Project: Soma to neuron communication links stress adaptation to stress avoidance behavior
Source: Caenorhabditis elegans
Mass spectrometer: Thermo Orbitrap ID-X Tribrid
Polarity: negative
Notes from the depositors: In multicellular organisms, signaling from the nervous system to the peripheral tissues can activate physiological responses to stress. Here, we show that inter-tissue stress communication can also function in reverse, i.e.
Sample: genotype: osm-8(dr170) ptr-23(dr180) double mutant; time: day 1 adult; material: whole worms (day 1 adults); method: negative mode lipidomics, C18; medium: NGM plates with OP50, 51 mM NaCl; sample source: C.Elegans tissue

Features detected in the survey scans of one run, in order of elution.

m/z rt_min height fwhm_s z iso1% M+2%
517.2288 5.56 4.5e4 27 - - -
844.5699 5.59 9.5e4 12 - - -
305.0231 5.59 4.8e4 46 - - -
577.2865 5.59 4.5e4 40 - - -
910.5438 5.61 2.2e5 6 1 71 -
313.0784 5.61 1.8e5 9 - - -
283.2725 5.61 9.4e4 20 - - -
297.0470 5.61 6.4e4 9 - - -
545.2967 5.61 5.2e4 49 - - -
792.5444 5.64 3.4e5 6 - - -
856.5339 5.64 1.8e5 11 1 41 -
563.2708 5.64 5.0e4 24 - - -
573.2913 5.64 4.6e4 24 - - -
748.5184 5.66 3.8e5 6 1 62 -
894.5492 5.66 2.0e5 9 1 53 -
509.1702 5.66 1.6e5 15 - - -
768.4815 5.66 1.4e5 11 1 32 -
283.2539 5.66 1.1e5 20 - - -
545.3330 5.66 4.5e4 29 - - -
369.3008 5.69 1.9e5 53 1 27 -
569.1913 5.69 9.7e4 23 - - -
284.1220 5.69 4.4e4 53 - - -
395.3529 5.72 1.7e5 8 - - -
283.2741 5.72 1.0e5 35 - - -
750.4710 5.72 7.0e4 6 - - -
567.5358 5.72 4.7e4 12 - - -
794.4972 5.74 3.0e5 9 1 47 -
832.5127 5.74 2.6e5 12 1 58 -
842.5547 5.74 1.1e5 11 1 58 -
491.2130 5.74 5.6e4 50 - - -
920.5643 5.74 5.2e4 9 - - -
522.3564 5.77 3.0e5 8 - - -
898.5805 5.77 2.1e5 15 1 55 -
840.5386 5.77 7.6e4 8 - - -
397.3685 5.77 7.2e4 12 - - -
882.5833 5.77 5.0e4 20 - - -
883.5525 5.77 4.9e4 8 - - -
455.2649 5.77 4.8e4 31 - - -
776.4865 5.79 1.1e5 8 - - -
347.2073 5.79 6.3e4 76 - - -
813.5107 5.79 5.6e4 6 - - -
295.2785 5.82 2.2e5 8 - - -
475.3461 5.82 1.9e5 8 - - -
471.2241 5.82 8.9e4 21 - - -
778.5024 5.82 8.6e4 11 - - -
866.5543 5.82 7.4e4 9 - - -
810.4919 5.82 7.2e4 12 - - -
411.3113 5.82 6.6e4 24 - - -
527.3953 5.82 6.5e4 11 - - -
814.5231 5.82 6.5e4 63 - - -
411.2021 5.82 6.2e4 29 - - -
371.1344 5.82 5.4e4 55 - - -
416.2370 5.82 4.4e4 34 - - -
302.1691 5.82 4.4e4 18 - - -
459.2702 5.84 2.3e5 8 1 28 -
579.5357 5.84 2.0e5 8 1 49 -
401.1814 5.84 1.7e5 274 - - -
884.5646 5.84 1.6e5 17 1 59 -
758.4973 5.84 1.5e5 9 1 48 -
391.2519 5.84 1.1e5 6 - - -
431.2647 5.84 7.5e4 17 - - -
521.2602 5.84 7.0e4 24 - - -
501.3067 5.84 6.8e4 70 - - -
637.1995 5.84 6.3e4 37 - - -
510.1711 5.84 6.2e4 15 - - -
367.2488 5.84 5.6e4 64 - - -
559.3121 5.84 5.4e4 59 - - -
497.3482 5.84 5.4e4 31 - - -
415.1606 5.84 5.3e4 20 - - -
344.1796 5.84 5.3e4 12 - - -
261.1707 5.84 4.8e4 75 - - -
297.0971 5.84 4.6e4 40 - - -
314.0100 5.84 4.5e4 12 - - -
797.4389 5.87 2.9e5 6 1 61 -
541.4470 5.87 1.2e5 6 - - -
928.5542 5.87 9.0e4 9 - - -
539.4679 5.87 6.6e4 35 - - -
413.2906 5.87 6.3e4 64 - - -
551.2709 5.87 5.6e4 41 - - -
561.2549 5.87 4.6e4 52 - - -
848.5644 5.89 7.4e4 12 - - -
860.5648 5.92 2.8e5 8 - - -
459.3264 5.92 1.1e5 9 1 48 -
460.2256 5.92 4.5e4 31 - - -
445.2806 5.94 5.5e4 37 - - -
655.4941 6.00 9.7e4 9 - - -
920.5653 6.00 7.0e4 9 - - -
339.2539 6.00 4.9e4 17 - - -
465.4311 6.02 2.0e5 46 1 35 -
924.5599 6.02 2.0e5 6 1 44 -
858.5840 6.02 1.1e5 14 1 67 -
742.5622 6.02 8.4e4 8 - - -
591.3022 6.02 7.4e4 62 - - -
561.2915 6.02 6.6e4 18 - - -
390.3124 6.02 5.9e4 76 - - -
559.2759 6.02 5.8e4 66 - - -
771.5007 6.02 5.6e4 9 - - -
577.2863 6.02 4.8e4 21 - - -
474.2422 6.02 4.6e4 12 - - -
370.3042 6.02 4.6e4 20 - - -
